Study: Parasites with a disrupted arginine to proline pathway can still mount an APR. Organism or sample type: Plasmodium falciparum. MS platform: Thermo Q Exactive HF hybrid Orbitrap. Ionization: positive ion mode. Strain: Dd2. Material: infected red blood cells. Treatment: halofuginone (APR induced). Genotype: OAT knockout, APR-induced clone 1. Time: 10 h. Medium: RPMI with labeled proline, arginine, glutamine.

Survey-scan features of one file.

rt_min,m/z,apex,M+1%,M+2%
4.42,130.159,1.4e6,-,-
4.42,179.040,5.9e5,-,-
4.43,314.091,1.0e6,-,-
4.43,74.096,3.6e5,-,-
4.44,102.128,4.9e5,-,-
4.44,141.000,4.9e5,-,-
4.45,195.123,2.6e6,-,-
4.45,118.065,6.6e5,-,-
4.47,250.987,1.3e6,-,-
4.48,216.085,7.9e5,-,-
4.48,114.092,5.0e5,-,-
4.48,158.027,1.4e6,-,-
4.48,141.000,5.5e5,-,-
4.49,100.076,2.4e6,-,-
4.50,141.000,5.3e5,-,-
4.52,130.159,2.0e6,-,-
4.53,250.987,1.2e6,-,-
4.54,100.076,2.6e6,-,-
4.56,216.085,1.0e6,-,-
4.56,102.128,5.6e5,-,-
4.57,125.091,1.1e6,-,-
4.58,118.065,8.3e5,-,-
4.58,141.000,6.9e5,-,-
4.58,216.085,1.1e6,-,-
4.59,118.065,8.0e5,-,-
4.59,100.076,2.5e6,-,-
4.59,250.987,1.1e6,-,-
4.60,130.159,2.8e6,-,-
4.60,186.217,4.9e5,-,-
4.60,186.217,4.2e5,-,-
4.60,158.027,2.0e6,-,-
4.62,158.027,1.8e6,-,-
4.62,186.216,4.3e5,-,-
4.63,100.076,2.5e6,-,-
4.63,118.065,9.1e5,-,-
4.64,196.170,2.4e6,-,-
4.65,158.027,1.8e6,-,-
4.65,139.050,1.2e6,-,-
4.65,98.512,6.4e5,-,-
4.66,550.628,8.9e5,38,7
4.67,141.000,6.2e5,-,-
4.67,186.217,5.1e5,-,-
4.67,250.987,1.0e6,-,-
4.67,74.096,3.9e5,-,-
4.68,100.076,2.4e6,-,-
4.68,139.050,2.0e6,-,-
4.68,178.159,3.5e5,11,-
4.68,522.597,3.5e5,40,-
4.69,158.027,1.9e6,-,-
4.70,141.000,7.6e5,-,-
4.71,98.512,7.4e5,-,-
4.71,110.020,7.1e5,-,-
4.71,118.065,8.6e5,-,-
4.71,599.503,4.7e5,42,-
4.72,215.093,2.8e6,6,-
4.73,118.065,8.4e5,-,-
4.73,100.076,2.4e6,-,-
4.73,601.519,1.1e6,38,-
4.74,139.050,1.6e6,-,-
4.74,186.217,7.5e5,-,-
4.75,202.216,1.5e6,-,-
4.75,603.534,1.5e6,45,-
4.75,575.503,6.2e5,45,-
4.77,216.085,1.2e6,-,-
4.78,326.377,1.6e6,20,2
4.78,313.273,5.7e5,-,-
4.78,577.518,1.1e6,43,-
4.79,242.284,1.2e6,22,-
4.79,186.216,8.3e5,-,-
4.80,100.076,2.5e6,-,-
4.80,196.170,2.3e6,-,-
4.80,298.346,1.5e6,23,3
4.80,186.217,7.1e5,-,-
4.80,125.090,5.5e5,-,-
4.81,100.076,2.4e6,-,-
4.81,366.291,8.1e5,-,-
4.82,83.081,7.8e5,-,-
4.82,83.082,5.9e5,-,-
4.82,158.027,1.9e6,-,-
4.82,141.000,8.6e5,-,-
4.83,199.189,4.4e5,-,-
4.83,186.217,9.1e5,-,-
4.83,270.315,7.1e5,22,-
4.84,76.073,1.4e6,-,-
4.84,338.260,1.1e6,23,36
4.84,76.074,1.1e6,-,-
4.84,348.325,6.2e5,34,-
4.84,91.053,5.7e5,-,-
4.84,172.956,4.8e5,-,-
4.84,258.279,4.4e5,-,-
4.84,76.324,3.5e5,-,-
4.85,91.054,9.9e5,12,-
4.85,358.331,4.8e5,28,-
4.86,100.076,2.4e6,-,-
4.86,374.341,1.5e6,28,4
4.86,286.273,5.3e5,20,-
4.86,391.053,4.9e5,-,-
4.86,316.284,3.4e5,-,-
4.87,196.170,2.3e6,-,-
4.87,330.300,1.8e6,20,-
4.87,320.294,8.5e5,35,-
4.87,503.051,3.7e5,-,-
4.87,202.216,2.9e6,13,-
4.87,98.512,1.0e6,-,-
4.87,228.268,6.8e5,18,-
4.87,144.982,9.0e5,-,-
4.88,272.294,7.5e5,21,-
4.88,187.219,7.1e5,17,-
4.88,200.237,3.5e5,-,-
4.88,239.149,1.2e6,-,-
4.88,118.065,8.0e5,-,-
4.88,86.096,3.9e5,-,-
4.89,158.027,2.1e6,-,-
4.90,187.219,6.1e5,-,-
4.90,497.059,7.1e5,-,-
4.91,131.162,7.4e5,-,-
4.91,709.072,5.6e5,-,-
4.91,284.331,3.8e5,-,-
4.91,244.263,2.4e6,15,-
4.91,158.027,1.7e6,-,-
4.91,501.054,7.3e5,-,-
4.91,283.049,4.1e5,-,-
4.91,72.071,4.0e5,-,-
4.91,332.315,3.7e5,-,-
4.91,108.081,4.2e5,-,-
4.92,118.065,7.4e5,-,-
4.92,125.090,4.4e5,-,-
4.93,118.065,6.8e5,-,-
4.93,187.144,1.1e6,-,-
4.93,499.057,9.5e5,-,-
4.93,285.046,6.8e5,-,-
4.93,110.020,5.6e5,-,-
4.93,203.931,4.8e5,-,-
4.93,145.097,4.1e5,-,-
4.95,216.085,9.7e5,-,-
4.95,182.190,5.1e5,18,-
4.95,164.057,3.5e5,-,-
4.95,187.225,2.1e6,-,-
4.95,74.096,4.7e5,-,-
4.96,100.076,2.2e6,-,-
4.96,196.170,2.1e6,-,-
4.96,118.065,7.5e5,-,-
4.96,168.065,3.8e5,-,-
4.96,146.980,7.3e5,5,-
4.96,131.162,7.2e5,5,-
4.97,216.085,1.0e6,-,-
4.97,141.000,6.2e5,-,-
4.97,118.065,5.5e5,-,-
4.98,144.982,1.6e6,-,-
4.99,158.096,4.7e5,12,-
4.99,145.097,3.8e5,-,-
5.02,100.076,2.0e6,-,-
5.02,102.128,7.0e5,-,-
5.02,118.065,6.4e5,-,-
5.03,141.000,6.3e5,-,-
5.03,130.159,8.0e5,-,-
5.04,177.043,5.9e5,-,-
5.04,110.020,3.8e5,-,-
5.04,203.931,4.2e5,-,-
5.05,98.512,5.2e5,-,-
5.05,165.113,8.1e5,-,-
5.06,141.000,5.1e5,-,-
5.06,177.043,6.0e5,-,-
5.08,711.069,1.1e6,-,-
5.08,715.063,1.0e6,-,-
5.08,102.128,7.3e5,-,-
5.08,108.081,3.9e5,-,-
5.09,338.050,1.9e6,-,-
5.09,713.066,1.4e6,-,-
5.09,446.053,1.3e6,-,-
5.09,444.056,1.1e6,-,-
5.09,448.050,8.4e5,-,-
5.09,177.043,6.7e5,-,-
5.09,717.060,6.2e5,6,-
5.09,442.059,4.6e5,-,-
5.10,393.050,4.7e5,-,-
5.10,179.040,7.0e5,-,-
5.10,287.043,4.2e5,-,-
5.13,143.118,1.5e6,8,-
5.13,141.000,4.6e5,-,-
5.14,165.113,9.4e5,-,-
5.14,203.931,3.6e5,-,-
5.14,340.047,1.5e6,-,-
5.14,336.052,9.9e5,-,-
5.14,122.097,6.8e5,-,-
5.14,179.040,6.7e5,-,-
5.15,122.097,6.9e5,-,-
5.15,342.044,6.6e5,-,-
5.16,100.076,1.8e6,-,-
5.18,141.000,4.8e5,-,-
5.19,165.113,9.5e5,11,-
5.19,101.071,4.9e5,-,-
5.20,692.521,7.8e5,39,8
5.20,718.537,3.5e5,48,-
5.20,690.505,3.5e5,39,-
5.21,625.518,1.4e6,45,-
5.21,627.534,1.2e6,42,-
5.21,623.502,5.3e5,50,-
5.21,651.534,3.9e5,50,-
5.21,653.550,3.7e5,51,-
